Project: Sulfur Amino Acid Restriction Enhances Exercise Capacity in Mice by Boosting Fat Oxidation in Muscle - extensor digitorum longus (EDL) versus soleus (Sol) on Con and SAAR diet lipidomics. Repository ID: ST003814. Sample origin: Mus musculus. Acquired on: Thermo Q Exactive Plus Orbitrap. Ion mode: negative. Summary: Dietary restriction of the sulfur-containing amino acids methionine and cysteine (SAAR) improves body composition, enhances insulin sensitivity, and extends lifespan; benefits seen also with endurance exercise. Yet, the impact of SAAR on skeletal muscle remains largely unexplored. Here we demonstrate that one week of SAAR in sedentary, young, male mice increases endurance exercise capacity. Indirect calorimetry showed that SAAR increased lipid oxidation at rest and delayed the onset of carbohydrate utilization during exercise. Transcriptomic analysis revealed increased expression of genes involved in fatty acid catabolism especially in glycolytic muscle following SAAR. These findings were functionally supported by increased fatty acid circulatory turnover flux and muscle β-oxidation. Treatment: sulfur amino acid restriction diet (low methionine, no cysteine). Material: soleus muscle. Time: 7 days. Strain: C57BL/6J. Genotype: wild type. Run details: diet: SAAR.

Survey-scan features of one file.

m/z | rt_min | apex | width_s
255.626 | 10.88 | 2.3e5 | 10
631.422 | 10.88 | 2.2e5 | 11
638.335 | 10.88 | 2.1e5 | 7
411.348 | 10.88 | 1.9e5 | 8
255.884 | 10.88 | 1.4e5 | 8
254.581 | 10.88 | 1.1e5 | 8
245.103 | 10.88 | 9.4e4 | 18
747.557 | 10.88 | 8.4e4 | 13
225.113 | 10.88 | 7.0e4 | 14
488.244 | 10.88 | 6.7e4 | 8
221.852 | 10.91 | 5.3e5 | 10
430.113 | 10.91 | 4.0e5 | 10
636.338 | 10.91 | 3.6e5 | 7
930.528 | 10.91 | 2.6e5 | 8
432.114 | 10.91 | 2.5e5 | 10
440.118 | 10.91 | 2.5e5 | 8
476.085 | 10.91 | 2.1e5 | 10
960.558 | 10.91 | 1.2e5 | 10
501.242 | 10.93 | 4.5e5 | 13
893.679 | 10.93 | 3.9e5 | 11
313.192 | 10.93 | 3.0e5 | 14
435.115 | 10.93 | 2.6e5 | 10
928.512 | 10.93 | 1.7e5 | 11
263.949 | 10.93 | 1.6e5 | 20
779.465 | 10.93 | 1.6e5 | 11
583.245 | 10.93 | 1.5e5 | 13
429.194 | 10.93 | 7.9e4 | 13
627.414 | 10.93 | 7.6e4 | 11
679.552 | 10.93 | 7.1e4 | 14
732.294 | 10.95 | 3.6e5 | 17
573.489 | 10.95 | 2.3e5 | 7
395.194 | 10.95 | 2.0e5 | 8
435.314 | 10.95 | 1.4e5 | 15
664.965 | 10.95 | 1.4e5 | 25
760.290 | 10.95 | 9.1e4 | 32
451.416 | 10.98 | 3.9e5 | 14
961.567 | 10.98 | 1.9e5 | 14
399.252 | 10.98 | 1.5e5 | 24
393.267 | 10.98 | 1.3e5 | 13
747.612 | 10.98 | 1.2e5 | 65
215.093 | 10.98 | 1.2e5 | 70
735.313 | 10.98 | 1.1e5 | 35
983.555 | 10.98 | 1.1e5 | 7
982.555 | 10.98 | 1.1e5 | 4
377.086 | 10.98 | 9.6e4 | 61
302.221 | 10.98 | 9.3e4 | 30
565.483 | 10.98 | 8.7e4 | 8
229.108 | 10.98 | 8.2e4 | 37
861.592 | 11.00 | 3.9e5 | 11
840.622 | 11.00 | 2.4e5 | 11
539.468 | 11.00 | 1.6e5 | 14
309.280 | 11.00 | 1.1e5 | 29
477.197 | 11.00 | 1.0e5 | 21
981.549 | 11.00 | 9.8e4 | 7
842.633 | 11.00 | 8.1e4 | 60
313.239 | 11.00 | 7.5e4 | 21
963.578 | 11.00 | 7.2e4 | 10
323.221 | 11.00 | 7.0e4 | 6
832.559 | 11.00 | 6.9e4 | 7
329.249 | 11.02 | 4.0e5 | 10
255.358 | 11.02 | 3.2e5 | 8
679.982 | 11.02 | 9.1e4 | 62
862.445 | 11.02 | 7.8e4 | 60
857.595 | 11.02 | 7.7e4 | 11
216.880 | 11.02 | 6.9e4 | 58
554.313 | 11.07 | 1.1e5 | 10
250.145 | 11.07 | 9.9e4 | 60
527.293 | 11.07 | 7.7e4 | 10
473.363 | 11.07 | 7.3e4 | 20
502.112 | 11.07 | 6.7e4 | 6
551.338 | 11.09 | 3.0e5 | 14
435.384 | 11.09 | 2.2e5 | 13
523.473 | 11.09 | 1.6e5 | 17
541.501 | 11.09 | 1.5e5 | 10
459.327 | 11.09 | 1.5e5 | 14
827.428 | 11.09 | 1.1e5 | 8
897.478 | 11.09 | 8.5e4 | 10
471.333 | 11.09 | 8.5e4 | 13
569.479 | 11.09 | 8.3e4 | 11
327.291 | 11.09 | 7.5e4 | 10
567.499 | 11.09 | 7.4e4 | 14
854.447 | 11.09 | 7.1e4 | 10
493.426 | 11.09 | 6.7e4 | 20
626.272 | 11.12 | 4.0e5 | 10
449.254 | 11.12 | 3.4e5 | 10
457.369 | 11.12 | 2.7e5 | 11
381.337 | 11.12 | 2.0e5 | 45
485.231 | 11.12 | 1.9e5 | 8
537.489 | 11.12 | 1.9e5 | 10
467.447 | 11.12 | 1.5e5 | 13
395.353 | 11.12 | 1.4e5 | 13
493.345 | 11.12 | 1.3e5 | 8
791.451 | 11.12 | 1.3e5 | 10
321.280 | 11.12 | 9.8e4 | 23
239.129 | 11.12 | 7.5e4 | 60
829.426 | 11.12 | 6.8e4 | 10
579.500 | 11.14 | 1.1e5 | 17
399.215 | 11.14 | 1.0e5 | 8
609.510 | 11.14 | 1.0e5 | 17
249.150 | 11.14 | 8.6e4 | 65
366.226 | 11.14 | 7.9e4 | 10
442.090 | 11.16 | 4.2e5 | 8
567.517 | 11.16 | 4.0e5 | 8
445.255 | 11.16 | 3.2e5 | 10
563.505 | 11.16 | 3.2e5 | 8
385.186 | 11.16 | 2.4e5 | 11
981.860 | 11.16 | 2.2e5 | 10
527.258 | 11.16 | 1.8e5 | 10
344.286 | 11.16 | 1.4e5 | 10
511.274 | 11.16 | 1.2e5 | 8
585.487 | 11.16 | 1.2e5 | 7
566.521 | 11.16 | 1.2e5 | 8
234.976 | 11.16 | 1.1e5 | 58
554.386 | 11.16 | 1.1e5 | 8
529.365 | 11.16 | 9.6e4 | 8
677.985 | 11.16 | 9.5e4 | 221
617.382 | 11.16 | 9.3e4 | 7
502.346 | 11.16 | 7.8e4 | 11
341.179 | 11.16 | 6.7e4 | 11
347.258 | 11.16 | 6.7e4 | 8
446.084 | 11.19 | 8.1e4 | 11
751.576 | 11.19 | 7.6e4 | 62
527.395 | 11.21 | 8.0e4 | 14
213.186 | 11.21 | 7.4e4 | 61
257.103 | 11.21 | 7.0e4 | 20
355.265 | 11.23 | 1.7e5 | 10
232.976 | 11.23 | 1.6e5 | 60
455.354 | 11.23 | 1.2e5 | 11
615.443 | 11.23 | 9.5e4 | 10
676.986 | 11.23 | 7.5e4 | 60
256.822 | 11.23 | 7.1e4 | 57
463.416 | 11.26 | 2.0e5 | 20
217.003 | 11.26 | 7.7e4 | 60
463.318 | 11.26 | 7.5e4 | 10
860.448 | 11.26 | 7.1e4 | 58
436.299 | 11.26 | 6.7e4 | 8
418.297 | 11.28 | 1.9e5 | 10
310.275 | 11.28 | 9.6e4 | 9
983.566 | 11.28 | 7.7e4 | 10
224.028 | 11.28 | 7.5e4 | 10
223.029 | 11.31 | 6.0e5 | 10
495.442 | 11.31 | 5.3e5 | 11
468.089 | 11.31 | 2.6e5 | 10
820.187 | 11.31 | 2.4e5 | 10
239.060 | 11.31 | 2.2e5 | 10
821.188 | 11.31 | 2.0e5 | 9
793.168 | 11.31 | 1.3e5 | 9
258.819 | 11.31 | 7.0e4 | 57
528.427 | 11.33 | 1.5e5 | 11
387.026 | 11.33 | 8.4e4 | 55
501.408 | 11.35 | 2.0e5 | 11
628.271 | 11.35 | 1.3e5 | 11
547.435 | 11.35 | 7.6e4 | 10
865.503 | 11.38 | 1.1e5 | 10
323.296 | 11.40 | 3.1e5 | 11
389.270 | 11.40 | 2.0e5 | 10
817.504 | 11.40 | 1.0e5 | 10
598.469 | 11.40 | 8.4e4 | 16
626.272 | 11.42 | 4.3e5 | 10
535.473 | 11.42 | 2.7e5 | 17
509.421 | 11.42 | 7.3e4 | 11
471.333 | 11.42 | 7.1e4 | 10
355.286 | 11.45 | 3.9e5 | 21
655.422 | 11.45 | 3.1e5 | 10
221.843 | 11.45 | 2.6e5 | 62
961.569 | 11.45 | 1.0e5 | 10
779.591 | 11.45 | 9.2e4 | 62
465.009 | 11.45 | 8.7e4 | 54
481.463 | 11.45 | 8.3e4 | 13
518.124 | 11.45 | 7.1e4 | 10
430.090 | 11.47 | 2.5e5 | 8
969.861 | 11.47 | 2.4e5 | 10
433.255 | 11.47 | 1.9e5 | 10
539.504 | 11.47 | 1.8e5 | 8
327.207 | 11.47 | 8.8e4 | 8
561.487 | 11.47 | 8.1e4 | 8
515.258 | 11.47 | 7.6e4 | 10
434.084 | 11.47 | 7.3e4 | 7
497.168 | 11.47 | 6.9e4 | 61
333.280 | 11.47 | 6.7e4 | 45
516.127 | 11.47 | 6.7e4 | 16
311.296 | 11.49 | 5.2e5 | 26
593.515 | 11.49 | 1.2e5 | 21
975.547 | 11.49 | 1.1e5 | 10
466.073 | 11.52 | 2.7e5 | 10
463.012 | 11.52 | 9.7e4 | 53
403.264 | 11.54 | 1.6e5 | 13
931.594 | 11.54 | 1.3e5 | 11
319.264 | 11.54 | 1.1e5 | 45
343.264 | 11.54 | 7.7e4 | 17
369.301 | 11.56 | 4.4e5 | 13
509.458 | 11.56 | 1.5e5 | 11
479.447 | 11.61 | 4.9e5 | 10
263.853 | 11.61 | 6.9e4 | 55
623.526 | 11.64 | 1.6e5 | 20
339.302 | 11.64 | 6.9e4 | 9
406.278 | 11.64 | 6.7e4 | 10
411.385 | 11.66 | 9.0e4 | 9
579.133 | 11.66 | 8.7e4 | 11
565.521 | 11.68 | 1.2e5 | 11
